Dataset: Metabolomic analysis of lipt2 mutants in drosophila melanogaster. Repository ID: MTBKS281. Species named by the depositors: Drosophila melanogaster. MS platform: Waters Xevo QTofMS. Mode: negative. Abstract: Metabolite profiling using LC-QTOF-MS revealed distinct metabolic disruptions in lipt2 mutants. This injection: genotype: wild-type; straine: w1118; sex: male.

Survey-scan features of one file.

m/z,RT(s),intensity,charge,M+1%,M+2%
87.046,387,2.6e1,1,8,-
99.045,387,1.2e1,-,-,-
228.156,387,1.1e1,-,-,-
104.956,387,5.1e0,-,-,-
174.112,387,3.0e0,-,-,-
73.031,388,1.8e1,-,-,-
184.065,388,3.0e0,-,-,-
132.949,388,3.2e1,-,-,-
160.938,388,2.3e1,-,-,-
131.950,388,8.1e0,-,-,-
157.995,389,2.7e1,-,-,-
112.897,389,4.9e0,-,-,-
219.040,390,6.1e0,-,-,-
121.033,390,4.1e0,-,-,-
132.945,391,3.3e1,-,-,-
171.007,391,5.1e0,-,-,-
181.073,392,2.4e1,-,-,-
202.989,392,1.8e1,-,-,-
118.932,392,1.1e1,-,-,-
109.042,392,2.0e0,-,-,-
192.960,393,6.1e0,-,-,-
259.881,393,4.1e0,-,-,-
303.970,393,4.1e0,-,-,-
244.907,393,1.2e1,-,-,-
190.979,393,1.1e1,-,-,-
267.042,393,2.0e0,-,-,-
356.132,394,3.2e1,-,-,-
236.991,394,4.8e0,-,-,-
115.859,394,3.0e0,-,-,-
143.401,394,2.0e0,-,-,-
356.141,395,2.4e1,-,-,-
89.025,395,2.0e1,-,-,-
114.058,395,6.0e0,-,-,-
158.293,395,3.0e0,-,-,-
218.004,395,6.1e0,-,-,-
392.115,395,6.1e0,-,-,-
181.069,396,1.7e1,-,-,-
144.974,396,1.1e1,-,-,-
133.620,396,3.0e0,-,-,-
424.884,396,2.0e0,-,-,-
190.017,397,6.1e0,-,-,-
248.949,397,3.0e0,-,-,-
116.976,398,1.7e1,-,-,-
118.935,398,1.3e1,-,-,-
228.045,398,1.2e1,-,-,-
118.971,398,9.1e0,-,-,-
134.943,399,2.0e1,-,-,-
201.030,400,4.1e0,-,-,-
100.937,400,3.6e1,-,-,-
87.045,400,3.4e1,-,-,-
184.063,400,3.0e1,-,-,-
131.947,400,6.1e0,-,-,-
228.161,401,1.3e1,-,-,-
71.017,401,1.2e1,-,-,-
114.017,402,1.1e1,-,-,-
87.009,402,1.0e1,-,-,-
117.058,402,5.3e0,-,-,-
85.032,404,1.6e1,-,-,-
101.025,404,2.0e1,-,-,-
103.040,404,1.1e1,-,-,-
131.032,404,5.9e0,-,-,-
78.037,404,4.1e0,-,-,-
91.004,404,3.0e0,-,-,-
121.028,404,3.0e0,-,-,-
92.930,405,1.0e1,-,-,-
242.953,405,5.6e0,-,-,-
350.944,405,3.0e0,-,-,-
116.970,406,1.5e1,-,-,-
60.016,406,6.0e0,-,-,-
282.958,407,8.1e0,-,-,-
137.897,407,3.0e0,-,-,-
199.800,407,1.6e1,-,-,-
142.019,408,1.4e1,-,-,-
117.025,408,1.1e1,-,-,-
103.038,409,6.0e0,-,-,-
160.931,409,1.3e1,-,-,-
94.927,409,6.1e0,-,-,-
193.806,409,4.0e0,-,-,-
159.452,409,2.0e0,-,-,-
132.946,410,3.3e1,-,-,-
131.942,410,7.0e0,-,-,-
206.942,410,4.1e0,-,-,-
181.073,411,2.1e1,-,-,-
116.926,411,1.5e1,-,-,-
352.945,411,6.1e0,-,-,-
74.938,411,5.1e0,-,-,-
338.934,411,4.1e0,-,-,-
128.959,411,2.2e1,-,-,-
108.901,411,2.0e1,-,-,-
110.898,411,1.7e1,-,-,-
234.976,411,1.0e1,-,-,-
118.932,412,1.6e1,-,-,-
314.890,412,5.1e0,-,-,-
118.973,413,7.1e0,-,-,-
143.977,413,7.0e0,-,-,-
117.930,413,4.1e0,-,-,-
168.841,413,2.0e0,-,-,-
101.936,414,9.1e0,-,-,-
171.068,414,7.9e0,-,-,-
60.020,414,5.1e0,-,-,-
96.048,414,2.0e0,-,-,-
99.048,415,2.1e1,-,-,-
89.023,415,1.2e1,-,-,-
134.019,416,2.0e1,-,-,-
428.060,416,3.6e1,-,-,-
715.105,416,2.8e1,-,-,-
404.019,416,2.6e1,-,-,-
732.081,416,2.5e1,-,-,-
117.020,416,1.0e1,-,-,-
414.042,417,1.6e1,-,-,-
421.982,418,2.7e1,-,-,-
542.011,418,1.2e1,-,-,-
278.920,418,2.0e0,-,-,-
844.947,418,3.0e0,-,-,-
806.006,419,6.2e0,-,-,-
118.972,419,5.1e0,-,-,-
116.974,420,1.8e1,-,-,-
142.023,421,1.2e1,-,-,-
171.065,421,7.3e0,-,-,-
147.069,422,1.5e1,-,-,-
112.042,422,1.1e1,-,-,-
143.980,422,6.1e0,-,-,-
102.959,423,6.5e0,-,-,-
99.046,423,1.1e1,-,-,-
112.901,424,5.1e0,-,-,-
127.077,424,3.0e0,-,-,-
131.948,425,8.1e0,-,-,-
135.894,425,8.1e0,-,-,-
234.973,425,7.1e0,-,-,-
199.802,425,6.1e0,-,-,-
94.930,425,4.1e0,-,-,-
134.943,425,1.8e1,-,-,-
142.018,425,1.4e1,-,-,-
192.957,425,7.1e0,-,-,-
117.058,425,4.1e0,-,-,-
194.090,425,4.1e0,-,-,-
91.003,425,4.1e0,-,-,-
118.933,426,1.6e1,-,-,-
92.928,426,1.2e1,-,-,-
181.070,427,2.4e1,-,-,-
89.026,427,1.5e1,-,-,-
157.995,428,2.2e1,-,-,-
72.943,428,2.9e1,-,-,-
202.101,429,1.1e1,-,-,-
247.971,429,1.0e1,-,-,-
74.939,429,7.1e0,-,-,-
125.037,429,7.1e0,-,-,-
285.924,430,9.1e0,-,-,-
228.161,430,8.1e0,-,-,-
112.039,430,1.2e1,-,-,-
182.082,430,3.0e0,-,-,-
201.093,430,2.0e0,-,-,-
130.051,431,2.8e1,-,-,-
115.007,431,2.5e1,-,-,-
118.973,431,1.2e1,-,-,-
88.985,431,2.0e0,-,-,-
91.004,434,4.1e0,-,-,-
171.065,435,1.1e1,-,-,-
120.927,435,8.1e0,-,-,-
230.865,435,5.1e0,-,-,-
223.017,435,3.0e0,-,-,-
87.046,436,3.1e1,1,10,-
108.903,436,2.4e1,-,-,-
186.076,436,2.1e1,-,-,-
160.936,436,2.0e1,-,-,-
105.020,436,3.0e0,-,-,-
102.957,437,1.1e1,-,-,-
101.934,437,9.1e0,-,-,-
92.925,437,7.1e0,-,-,-
118.932,437,1.7e1,-,-,-
89.024,437,1.5e1,-,-,-
202.092,437,1.4e1,-,-,-
144.974,437,1.2e1,-,-,-
238.991,437,1.2e1,-,-,-
336.968,437,6.1e0,-,-,-
218.004,437,5.1e0,-,-,-
132.947,438,3.1e1,-,-,-
159.946,438,5.9e0,-,-,-
88.988,438,2.0e0,-,-,-
131.942,439,1.3e1,-,-,-
158.933,439,1.1e1,-,-,-
74.944,439,1.0e1,-,-,-
127.042,439,9.6e0,-,-,-
153.867,439,9.1e0,-,-,-
135.893,439,8.4e0,-,-,-
128.960,439,2.0e1,-,-,-
87.010,439,1.2e1,-,-,-
92.932,439,9.6e0,-,-,-
200.852,439,6.1e0,-,-,-
347.062,439,6.1e0,-,-,-
195.811,440,2.1e1,-,-,-
200.093,440,1.2e1,-,-,-
134.045,440,4.1e0,-,-,-
142.020,441,1.1e1,-,-,-
94.922,441,5.1e0,-,-,-
112.987,442,2.9e1,-,-,-
133.951,442,2.0e0,-,-,-
88.988,442,2.0e0,-,-,-
182.968,443,3.0e1,-,-,-
202.986,443,2.1e1,-,-,-
